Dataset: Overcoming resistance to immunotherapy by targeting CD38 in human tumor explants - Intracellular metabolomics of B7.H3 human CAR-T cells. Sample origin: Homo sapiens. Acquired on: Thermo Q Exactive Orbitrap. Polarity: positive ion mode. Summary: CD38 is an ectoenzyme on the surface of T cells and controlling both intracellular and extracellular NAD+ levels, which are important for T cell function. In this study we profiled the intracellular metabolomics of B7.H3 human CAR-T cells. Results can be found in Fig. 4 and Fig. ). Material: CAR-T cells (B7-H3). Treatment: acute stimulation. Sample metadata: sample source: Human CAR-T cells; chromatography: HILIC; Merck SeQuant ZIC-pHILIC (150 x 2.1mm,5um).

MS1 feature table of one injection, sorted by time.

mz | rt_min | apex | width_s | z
271.045 | 4.61 | 4.7e5 | 21 | -
468.135 | 4.61 | 4.1e5 | 17 | -
308.125 | 4.61 | 2.6e5 | 28 | -
135.056 | 4.61 | 2.5e5 | 22 | -
235.119 | 4.61 | 2.4e5 | 9 | -
236.114 | 4.61 | 2.4e5 | 9 | -
500.152 | 4.63 | 1.0e6 | 13 | 1
215.075 | 4.63 | 7.7e5 | 16 | -
227.126 | 4.63 | 4.1e5 | 10 | -
299.107 | 4.63 | 3.9e5 | 43 | -
462.124 | 4.63 | 2.4e5 | 8 | -
327.011 | 4.65 | 1.6e6 | 21 | 1
352.064 | 4.65 | 1.1e6 | 19 | -
230.145 | 4.65 | 7.3e5 | 10 | -
166.073 | 4.65 | 6.3e5 | 13 | -
306.082 | 4.65 | 5.4e5 | 19 | -
169.134 | 4.65 | 5.4e5 | 30 | -
139.067 | 4.65 | 4.4e5 | 16 | -
233.163 | 4.65 | 4.2e5 | 9 | -
136.048 | 4.65 | 4.1e5 | 17 | -
113.023 | 4.65 | 2.6e5 | 16 | -
116.079 | 4.67 | 4.3e5 | 14 | -
340.114 | 4.69 | 1.4e6 | 52 | 1
328.140 | 4.69 | 7.6e5 | 25 | -
289.039 | 4.69 | 6.6e5 | 21 | -
117.081 | 4.69 | 5.0e5 | 16 | -
310.129 | 4.69 | 4.5e5 | 31 | -
226.082 | 4.69 | 2.9e5 | 20 | -
292.063 | 4.69 | 2.9e5 | 19 | -
237.087 | 4.69 | 2.7e5 | 9 | -
392.119 | 4.71 | 1.9e6 | 20 | 1
436.109 | 4.71 | 1.8e6 | 20 | -
144.102 | 4.71 | 1.5e6 | 22 | -
213.106 | 4.71 | 9.8e5 | 15 | -
300.069 | 4.71 | 6.6e5 | 17 | -
162.113 | 4.71 | 3.5e5 | 10 | -
337.114 | 4.71 | 3.2e5 | 56 | -
156.139 | 4.71 | 2.4e5 | 25 | -
193.084 | 4.73 | 4.5e5 | 14 | -
272.076 | 4.73 | 3.8e5 | 28 | -
320.098 | 4.73 | 3.3e5 | 50 | -
294.109 | 4.73 | 2.5e5 | 49 | -
230.085 | 4.73 | 2.5e5 | 31 | -
117.102 | 4.73 | 2.5e5 | 81 | -
155.045 | 4.74 | 1.7e6 | 39 | -
216.196 | 4.74 | 2.8e5 | 81 | -
305.077 | 4.74 | 2.5e5 | 21 | -
220.118 | 4.76 | 2.4e6 | 38 | -
437.112 | 4.76 | 3.4e5 | 21 | -
235.069 | 4.76 | 3.2e5 | 28 | -
296.135 | 4.78 | 3.9e5 | 35 | -
155.093 | 4.80 | 1.1e6 | 5 | -
229.109 | 4.80 | 7.2e5 | 24 | -
255.109 | 4.80 | 6.7e5 | 17 | -
176.104 | 4.80 | 6.5e5 | 8 | -
270.109 | 4.80 | 4.9e5 | 20 | -
102.066 | 4.80 | 4.5e5 | 19 | -
243.135 | 4.80 | 3.1e5 | 10 | -
108.056 | 4.80 | 2.8e5 | 19 | -
215.139 | 4.80 | 2.5e5 | 28 | -
217.109 | 4.80 | 2.4e5 | 8 | -
118.065 | 4.82 | 1.1e6 | 16 | -
339.130 | 4.82 | 7.7e5 | 47 | -
129.100 | 4.82 | 6.1e5 | 9 | -
306.156 | 4.82 | 4.1e5 | 29 | -
243.050 | 4.82 | 3.9e5 | 22 | -
355.113 | 4.82 | 3.9e5 | 48 | -
392.288 | 4.82 | 2.8e5 | 130 | -
400.245 | 4.82 | 2.6e5 | 68 | -
176.105 | 4.84 | 8.3e5 | 8 | -
463.159 | 4.84 | 8.2e5 | 12 | -
290.087 | 4.84 | 7.6e5 | 75 | -
295.140 | 4.84 | 6.4e5 | 25 | -
226.180 | 4.84 | 3.1e5 | 98 | -
103.087 | 4.86 | 1.3e6 | 8 | -
309.127 | 4.86 | 1.1e6 | 53 | -
231.124 | 4.86 | 8.7e5 | 21 | -
128.107 | 4.86 | 5.9e5 | 34 | -
175.117 | 4.86 | 5.9e5 | 15 | -
87.092 | 4.86 | 5.2e5 | 8 | -
247.130 | 4.86 | 3.6e5 | 12 | -
127.098 | 4.86 | 3.0e5 | 15 | -
190.087 | 4.86 | 3.0e5 | 12 | -
198.113 | 4.86 | 2.6e5 | 21 | -
207.113 | 4.86 | 2.6e5 | 13 | -
347.078 | 4.86 | 2.5e5 | 29 | -
103.054 | 4.88 | 1.4e6 | 15 | -
229.155 | 4.88 | 1.1e6 | 23 | 1
144.081 | 4.88 | 5.3e5 | 16 | -
245.096 | 4.88 | 4.6e5 | 25 | -
110.078 | 4.88 | 3.2e5 | 13 | -
131.049 | 4.88 | 3.1e5 | 14 | -
107.049 | 4.88 | 2.7e5 | 12 | -
152.108 | 4.90 | 1.5e6 | 15 | -
140.080 | 4.90 | 1.1e6 | 14 | -
158.090 | 4.90 | 1.0e6 | 14 | -
114.073 | 4.90 | 7.9e5 | 16 | -
178.118 | 4.90 | 6.5e5 | 15 | -
199.117 | 4.90 | 6.5e5 | 13 | -
149.060 | 4.90 | 4.4e5 | 13 | -
151.061 | 4.90 | 3.0e5 | 21 | -
217.140 | 4.92 | 8.4e5 | 15 | -
146.081 | 4.92 | 8.3e5 | 42 | -
197.104 | 4.92 | 6.2e5 | 7 | -
141.077 | 4.92 | 6.1e5 | 12 | -
270.133 | 4.92 | 4.4e5 | 20 | -
286.187 | 4.92 | 4.3e5 | 9 | -
176.120 | 4.94 | 7.7e5 | 14 | -
129.109 | 4.94 | 5.3e5 | 16 | -
174.107 | 4.94 | 4.3e5 | 19 | -
220.077 | 4.94 | 4.0e5 | 14 | -
414.246 | 4.94 | 3.9e5 | 20 | -
288.091 | 4.96 | 3.0e5 | 39 | -
158.045 | 4.98 | 7.9e5 | 16 | -
169.085 | 4.98 | 7.7e5 | 16 | -
163.098 | 5.00 | 2.4e6 | 5 | -
168.113 | 5.00 | 2.4e6 | 29 | -
123.067 | 5.00 | 2.2e6 | 5 | -
127.087 | 5.00 | 2.2e6 | 5 | -
175.098 | 5.00 | 2.1e6 | 5 | -
155.093 | 5.00 | 2.0e6 | 5 | -
169.109 | 5.00 | 2.0e6 | 5 | -
167.093 | 5.00 | 2.0e6 | 8 | -
138.066 | 5.00 | 2.0e6 | 5 | -
170.093 | 5.00 | 1.9e6 | 5 | -
194.104 | 5.00 | 1.8e6 | 5 | -
149.082 | 5.00 | 1.8e6 | 5 | -
217.120 | 5.00 | 1.8e6 | 6 | -
181.109 | 5.00 | 1.8e6 | 5 | -
165.077 | 5.00 | 1.8e6 | 5 | -
202.109 | 5.00 | 1.8e6 | 5 | -
126.066 | 5.00 | 1.7e6 | 6 | -
206.104 | 5.00 | 1.6e6 | 5 | -
126.103 | 5.00 | 1.6e6 | 5 | -
156.077 | 5.00 | 1.6e6 | 5 | -
232.120 | 5.00 | 1.5e6 | 5 | -
139.098 | 5.00 | 1.5e6 | 5 | -
208.120 | 5.00 | 1.4e6 | 3 | -
138.103 | 5.00 | 1.4e6 | 6 | -
165.114 | 5.00 | 1.4e6 | 5 | -
178.109 | 5.00 | 1.4e6 | 5 | -
177.114 | 5.00 | 1.4e6 | 5 | -
209.104 | 5.00 | 1.3e6 | 5 | -
197.104 | 5.00 | 1.3e6 | 6 | -
191.093 | 5.00 | 1.3e6 | 5 | -
205.109 | 5.00 | 1.3e6 | 5 | -
164.093 | 5.00 | 1.3e6 | 5 | -
144.113 | 5.00 | 1.2e6 | 5 | -
141.077 | 5.00 | 1.2e6 | 5 | -
157.097 | 5.00 | 1.2e6 | 5 | -
128.082 | 5.00 | 1.2e6 | 5 | -
148.087 | 5.00 | 1.2e6 | 5 | -
115.087 | 5.00 | 1.2e6 | 6 | -
195.124 | 5.00 | 1.1e6 | 6 | -
142.098 | 5.00 | 1.1e6 | 5 | -
218.104 | 5.00 | 1.1e6 | 5 | -
117.066 | 5.00 | 1.0e6 | 8 | -
223.119 | 5.00 | 1.0e6 | 5 | -
178.098 | 5.00 | 1.0e6 | 5 | -
259.130 | 5.00 | 1.0e6 | 7 | -
153.077 | 5.00 | 1.0e6 | 5 | -
111.092 | 5.00 | 1.0e6 | 5 | -
150.103 | 5.00 | 9.7e5 | 5 | -
161.082 | 5.00 | 9.7e5 | 6 | -
211.119 | 5.00 | 9.6e5 | 9 | -
145.097 | 5.00 | 9.3e5 | 9 | -
246.135 | 5.00 | 9.1e5 | 5 | -
233.114 | 5.00 | 8.9e5 | 5 | -
183.124 | 5.00 | 8.8e5 | 13 | -
216.124 | 5.00 | 8.7e5 | 6 | -
142.061 | 5.00 | 8.6e5 | 5 | -
234.135 | 5.00 | 8.6e5 | 5 | -
195.088 | 5.00 | 8.5e5 | 6 | -
131.082 | 5.00 | 8.1e5 | 7 | -
135.067 | 5.00 | 8.1e5 | 6 | -
183.088 | 5.00 | 7.9e5 | 8 | -
124.051 | 5.00 | 7.7e5 | 5 | -
222.135 | 5.00 | 7.7e5 | 15 | -
271.130 | 5.00 | 7.7e5 | 6 | -
263.125 | 5.00 | 7.7e5 | 5 | -
168.077 | 5.00 | 7.6e5 | 26 | -
189.114 | 5.00 | 7.2e5 | 5 | -
192.087 | 5.00 | 7.1e5 | 5 | -
150.066 | 5.00 | 7.0e5 | 10 | -
273.146 | 5.00 | 6.9e5 | 17 | -
134.071 | 5.00 | 6.9e5 | 5 | -
221.104 | 5.00 | 6.6e5 | 6 | -
153.114 | 5.00 | 6.6e5 | 6 | -
256.130 | 5.00 | 6.6e5 | 10 | -
241.119 | 5.00 | 6.6e5 | 7 | -
244.119 | 5.00 | 6.5e5 | 5 | -
229.120 | 5.00 | 6.5e5 | 13 | -
177.077 | 5.00 | 6.4e5 | 6 | -
284.125 | 5.00 | 6.2e5 | 5 | -
175.072 | 5.00 | 6.2e5 | 43 | -
235.119 | 5.00 | 6.1e5 | 6 | -
228.124 | 5.00 | 5.8e5 | 6 | -
257.114 | 5.00 | 5.5e5 | 7 | -
113.082 | 5.00 | 5.3e5 | 21 | -
262.130 | 5.00 | 5.3e5 | 6 | -
